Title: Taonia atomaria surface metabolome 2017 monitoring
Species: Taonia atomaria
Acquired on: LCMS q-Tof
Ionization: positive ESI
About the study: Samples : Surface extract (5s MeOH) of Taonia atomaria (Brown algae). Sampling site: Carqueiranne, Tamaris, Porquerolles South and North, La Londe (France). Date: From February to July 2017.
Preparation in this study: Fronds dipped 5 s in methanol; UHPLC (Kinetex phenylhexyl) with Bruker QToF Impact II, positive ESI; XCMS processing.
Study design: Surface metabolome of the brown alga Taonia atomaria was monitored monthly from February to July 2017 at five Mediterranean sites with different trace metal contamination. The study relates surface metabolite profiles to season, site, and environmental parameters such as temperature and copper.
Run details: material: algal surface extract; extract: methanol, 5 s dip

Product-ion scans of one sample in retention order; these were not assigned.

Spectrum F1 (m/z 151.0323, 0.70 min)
68.9815; 94 / 82.0136; 35 / 86.9927; 525 / 87.9934; 97 / 88.9899; 76
100.0247; 43 / 105.0032; 433 / 110.0084; 369 / 111.0099; 65 / 112.0064; 35
114.9874; 472 / 116.9850; 45 / 118.0346; 210 / 123.0136; 999 / 124.0146; 134
125.0117; 117 / 128.0191; 378 / 129.0204; 47 / 132.9982; 284 / 141.0512; 81
146.0301; 485 / 147.0313; 121

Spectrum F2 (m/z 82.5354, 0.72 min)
58.9972; 117 / 69.0269; 39 / 71.0288; 369 / 77.0083; 58 / 78.0333; 37
80.0342; 999 / 81.0328; 209

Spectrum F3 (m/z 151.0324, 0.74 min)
66.0184; 70 / 68.9818; 445 / 69.9827; 58 / 82.0137; 225 / 86.9928; 999
87.9938; 110 / 88.9906; 77 / 100.0245; 156 / 105.0034; 580 / 106.0049; 70
107.0012; 47 / 110.0085; 262 / 111.0096; 38 / 114.9874; 289 / 115.9887; 35
118.0350; 100 / 123.0139; 269 / 124.0149; 32 / 128.0191; 234 / 129.0201; 39
132.9980; 176 / 146.0294; 170

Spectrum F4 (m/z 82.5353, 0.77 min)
58.9975; 120 / 69.0268; 63 / 71.0291; 463 / 72.0276; 69 / 77.0083; 73
78.0321; 44 / 80.0345; 999 / 81.0335; 136

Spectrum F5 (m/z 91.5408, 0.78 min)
58.9973; 44 / 62.0236; 77 / 71.0290; 680 / 72.0278; 41 / 80.0344; 999
81.0333; 58 / 82.0137; 88 / 89.0402; 59

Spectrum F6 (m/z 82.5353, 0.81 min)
58.9975; 87 / 69.0259; 57 / 71.0291; 275 / 72.0284; 62 / 77.0076; 54
78.0328; 37 / 80.0343; 999 / 81.0335; 149

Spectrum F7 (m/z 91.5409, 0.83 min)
71.0290; 329 / 78.0366; 34 / 80.0344; 999 / 81.0331; 37 / 82.0137; 43
87.0428; 50 / 89.0396; 204

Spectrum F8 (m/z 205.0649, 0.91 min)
64.0154; 65 / 80.9475; 999 / 82.9449; 97 / 85.0289; 60 / 112.0053; 31
130.0214; 40 / 135.9996; 30 / 145.0496; 31 / 160.0449; 50 / 164.9214; 161
165.0514; 33 / 205.0684; 499

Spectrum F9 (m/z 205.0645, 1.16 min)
64.0151; 31 / 80.9475; 999 / 82.9450; 230 / 110.0096; 36 / 119.0182; 41
119.9874; 31 / 123.0127; 122 / 124.0130; 41 / 125.0102; 56 / 125.0229; 35
137.0274; 47 / 139.0272; 46 / 146.0293; 46 / 148.0274; 57 / 160.0450; 78
161.0427; 37 / 164.9198; 99 / 190.9907; 31 / 205.0678; 379

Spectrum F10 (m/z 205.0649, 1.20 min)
60.0802; 36 / 62.9823; 77 / 64.0150; 66 / 80.9478; 999 / 82.9453; 213
85.0305; 70 / 86.9923; 86 / 101.0088; 66 / 101.0228; 33 / 117.0689; 33
123.0145; 71 / 126.0232; 40 / 133.0265; 44 / 148.9837; 38 / 151.0411; 33
160.9345; 34 / 161.0484; 48 / 162.0423; 38 / 164.9205; 60 / 167.0562; 34
188.9930; 37 / 205.0677; 654

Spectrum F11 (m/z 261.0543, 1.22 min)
80.9477; 999 / 82.9446; 519 / 164.9202; 84 / 205.0689; 224 / 223.0667; 39
229.0297; 93 / 241.0321; 42 / 241.0768; 40

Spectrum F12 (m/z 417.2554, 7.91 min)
80.9473; 39 / 81.0714; 40 / 85.0646; 46 / 103.0434; 40 / 123.1197; 41
147.1069; 38 / 159.1172; 75 / 186.1426; 41 / 216.0636; 41 / 267.1570; 999
268.1623; 40 / 269.1372; 99 / 280.9909; 115 / 319.1855; 45 / 327.2872; 74
331.2274; 64 / 333.2025; 115 / 335.2202; 477 / 336.2217; 112 / 359.2182; 43
399.2511; 155 / 401.2653; 54

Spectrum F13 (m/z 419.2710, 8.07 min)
265.1418; 50 / 267.1567; 50 / 280.9913; 20 / 319.2251; 40 / 347.2183; 52
359.2184; 24 / 399.2363; 24 / 401.2683; 30 / 402.2731; 14 / 417.2616; 445
419.2767; 999

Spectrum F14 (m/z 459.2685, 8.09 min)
91.0540; 96 / 121.0133; 515 / 122.0138; 53 / 137.0085; 379 / 138.0085; 50
153.0032; 224 / 155.0193; 217 / 171.0138; 588 / 172.0137; 98 / 173.0109; 40
212.0410; 40 / 263.1283; 203 / 279.1241; 81 / 281.1382; 285 / 282.1411; 77
297.1343; 141 / 299.1494; 999 / 300.1512; 250 / 301.1483; 65 / 315.1445; 79
441.2644; 52 / 459.2746; 158

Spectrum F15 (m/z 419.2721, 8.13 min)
81.0712; 5 / 133.1013; 5 / 159.1169; 5 / 212.9518; 8 / 214.0417; 6
216.0580; 7 / 251.1624; 46 / 252.1652; 9 / 265.1430; 31 / 267.1538; 7
279.1573; 102 / 280.1587; 11 / 280.9927; 12 / 319.0440; 6 / 319.2266; 17
347.2184; 29 / 348.2253; 6 / 399.2349; 7 / 401.2651; 15 / 402.2704; 7
417.2607; 145 / 419.2772; 999

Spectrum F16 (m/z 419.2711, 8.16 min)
91.0531; 6 / 93.0705; 8 / 133.1015; 5 / 194.9403; 7 / 251.1622; 51
252.1684; 8 / 265.1429; 14 / 267.1584; 6 / 279.1570; 121 / 280.1599; 12
280.9923; 11 / 292.0570; 7 / 319.2234; 6 / 347.2215; 13 / 401.2659; 26
417.2204; 5 / 417.2621; 136 / 419.2770; 999

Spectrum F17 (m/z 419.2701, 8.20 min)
81.0704; 38 / 145.1019; 54 / 194.9407; 32 / 201.1651; 39 / 251.1627; 146
265.1405; 49 / 269.2266; 47 / 279.1570; 273 / 280.1610; 55 / 280.9934; 51
295.0073; 31 / 319.2261; 34 / 401.2676; 115 / 417.2608; 999

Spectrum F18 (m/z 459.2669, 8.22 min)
91.0541; 71 / 121.0133; 471 / 122.0136; 53 / 137.0081; 383 / 153.0032; 234
155.0189; 150 / 171.0139; 709 / 172.0147; 54 / 173.0106; 42 / 263.1284; 160
279.1224; 77 / 281.1395; 251 / 282.1409; 51 / 297.1342; 142 / 299.1494; 999
300.1514; 288 / 301.1485; 73 / 315.1434; 93 / 401.2662; 898 / 402.2695; 139
441.2650; 49 / 457.4011; 63

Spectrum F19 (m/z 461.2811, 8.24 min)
91.0540; 33 / 121.0134; 258 / 122.0130; 34 / 137.0085; 201 / 153.0034; 113
155.0190; 76 / 171.0135; 332 / 172.0134; 62 / 263.1291; 82 / 279.1234; 52
281.1389; 115 / 282.1405; 34 / 297.1332; 73 / 299.1494; 475 / 300.1504; 151
301.1494; 44 / 315.1427; 51 / 401.2664; 999 / 402.2696; 250 / 459.2734; 73
461.2873; 662

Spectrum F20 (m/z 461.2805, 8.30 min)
137.0076; 31 / 171.0138; 77 / 299.1487; 69 / 401.2661; 999 / 402.2697; 253
403.2710; 31

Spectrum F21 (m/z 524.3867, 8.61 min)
67.0543; 31 / 95.0875; 50 / 105.0691; 30 / 144.1013; 112 / 145.0999; 45
189.1638; 33 / 236.1522; 62 / 419.3136; 42 / 479.2151; 60 / 480.2199; 35
521.3613; 35 / 522.3400; 41 / 522.3795; 999

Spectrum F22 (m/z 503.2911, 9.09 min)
383.2558; 801 / 384.2593; 202 / 443.2773; 999 / 444.2807; 260 / 445.2831; 44
503.2982; 643

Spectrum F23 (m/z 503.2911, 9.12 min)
383.2559; 890 / 384.2599; 186 / 443.2773; 999 / 444.2806; 270 / 445.2822; 40
503.2983; 637

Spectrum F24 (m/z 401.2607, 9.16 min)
81.0701; 34 / 311.2949; 759 / 312.2986; 151 / 401.2665; 999

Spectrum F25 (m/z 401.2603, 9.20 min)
69.0695; 14 / 81.0698; 25 / 83.0848; 9 / 107.0856; 11 / 311.2945; 307
312.2986; 65 / 313.3005; 11 / 401.2662; 999

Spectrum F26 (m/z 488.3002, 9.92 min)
81.0701; 76 / 93.0702; 31 / 109.1009; 30 / 121.1011; 33 / 135.1165; 44
427.2820; 999 / 428.2851; 300 / 429.2884; 51 / 469.2943; 50 / 488.3066; 885

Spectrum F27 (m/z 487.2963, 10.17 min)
427.2820; 999 / 428.2858; 301 / 429.2884; 41 / 487.3033; 513

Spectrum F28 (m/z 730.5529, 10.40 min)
184.0737; 10 / 387.2875; 21 / 428.3372; 9 / 446.3486; 13 / 502.3524; 8
520.3624; 7 / 730.5629; 999

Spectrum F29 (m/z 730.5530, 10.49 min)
184.0735; 25 / 387.2877; 13 / 428.3372; 14 / 446.3491; 10 / 502.3536; 7
520.3639; 8 / 625.4808; 9 / 730.5630; 999

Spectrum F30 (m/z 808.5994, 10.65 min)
184.0734; 37 / 504.3680; 23 / 505.3711; 5 / 522.3796; 17 / 806.5951; 128
808.6105; 999

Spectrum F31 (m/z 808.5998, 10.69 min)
184.0733; 34 / 504.3689; 21 / 505.3723; 7 / 522.3792; 16 / 806.5942; 93
808.6108; 999

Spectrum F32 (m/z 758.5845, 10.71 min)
184.0734; 16 / 456.3695; 6 / 474.3788; 7 / 502.3520; 7 / 756.5795; 36
758.5949; 999

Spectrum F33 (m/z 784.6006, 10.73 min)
184.0733; 29 / 480.3687; 13 / 504.3688; 7 / 522.3798; 8 / 782.5951; 72
784.6103; 999

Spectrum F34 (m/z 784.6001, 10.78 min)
184.0733; 35 / 480.3682; 11 / 498.3798; 6 / 504.3681; 5 / 522.3799; 9
782.5950; 67 / 784.6102; 999

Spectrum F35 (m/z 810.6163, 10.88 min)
184.0731; 108 / 504.3696; 17 / 506.3851; 16 / 522.3801; 18 / 807.5970; 27
808.6100; 376 / 810.6257; 999

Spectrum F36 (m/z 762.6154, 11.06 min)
184.0730; 19 / 335.2577; 60 / 759.5972; 37 / 760.6102; 547 / 762.6248; 999

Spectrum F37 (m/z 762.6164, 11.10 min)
184.0734; 11 / 335.2578; 19 / 427.3573; 30 / 474.3784; 10 / 759.6012; 22
760.6100; 328 / 762.6257; 999

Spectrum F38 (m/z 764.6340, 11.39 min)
81.0703; 18 / 95.0863; 15 / 161.1322; 25 / 175.1485; 26 / 184.0730; 30
241.1961; 25 / 259.2054; 45 / 307.2282; 25 / 309.2425; 32 / 311.2581; 178
312.2606; 15 / 333.2422; 73 / 334.2466; 16 / 335.2577; 40 / 337.2737; 19
500.3954; 15 / 569.4575; 19 / 621.4894; 28 / 760.6086; 42 / 761.6124; 106
762.6257; 461 / 764.6411; 999

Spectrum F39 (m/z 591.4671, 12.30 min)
60.0439; 22 / 81.0694; 18 / 121.1010; 44 / 149.1321; 27 / 205.1944; 46
206.1977; 30 / 255.2315; 21 / 262.2525; 35 / 311.2594; 34 / 313.2747; 21
338.3433; 90 / 339.2893; 31 / 339.3440; 25 / 387.2870; 551 / 388.2884; 114
389.2949; 26 / 574.5573; 124 / 575.5023; 34 / 575.5604; 42 / 589.4820; 54
591.4747; 999

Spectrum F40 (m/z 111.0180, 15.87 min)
55.9339; 68 / 68.9934; 81 / 72.9376; 69 / 77.9987; 195 / 81.9386; 54
82.9964; 71 / 84.0029; 130 / 87.0041; 979 / 88.0042; 98 / 89.0018; 75
90.9484; 64 / 93.0078; 132 / 94.0129; 46 / 95.0114; 105 / 96.0093; 999
97.0099; 87 / 98.0135; 231 / 99.0123; 73 / 105.0148; 131 / 105.0253; 58
106.0150; 128 / 109.0238; 51

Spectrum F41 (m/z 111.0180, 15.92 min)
68.9936; 56 / 72.9371; 60 / 77.9986; 168 / 81.9370; 64 / 84.0027; 57
87.0039; 880 / 90.9482; 40 / 93.0073; 66 / 94.0119; 39 / 95.0111; 58
96.0091; 999 / 97.0098; 60 / 98.0128; 131 / 98.9399; 31 / 99.0129; 123
105.0140; 166 / 106.0140; 61 / 108.9589; 64 / 111.0192; 35

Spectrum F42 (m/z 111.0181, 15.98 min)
55.9345; 45 / 68.9933; 66 / 72.9372; 44 / 77.9983; 176 / 81.9367; 37
86.0068; 33 / 87.0042; 999 / 88.0045; 49 / 94.0112; 67 / 95.0126; 50
96.0094; 662 / 97.0099; 81 / 98.0133; 47 / 99.0137; 79 / 99.9477; 58
100.0111; 37 / 103.0168; 53 / 105.0148; 151 / 108.9594; 81 / 111.0195; 32
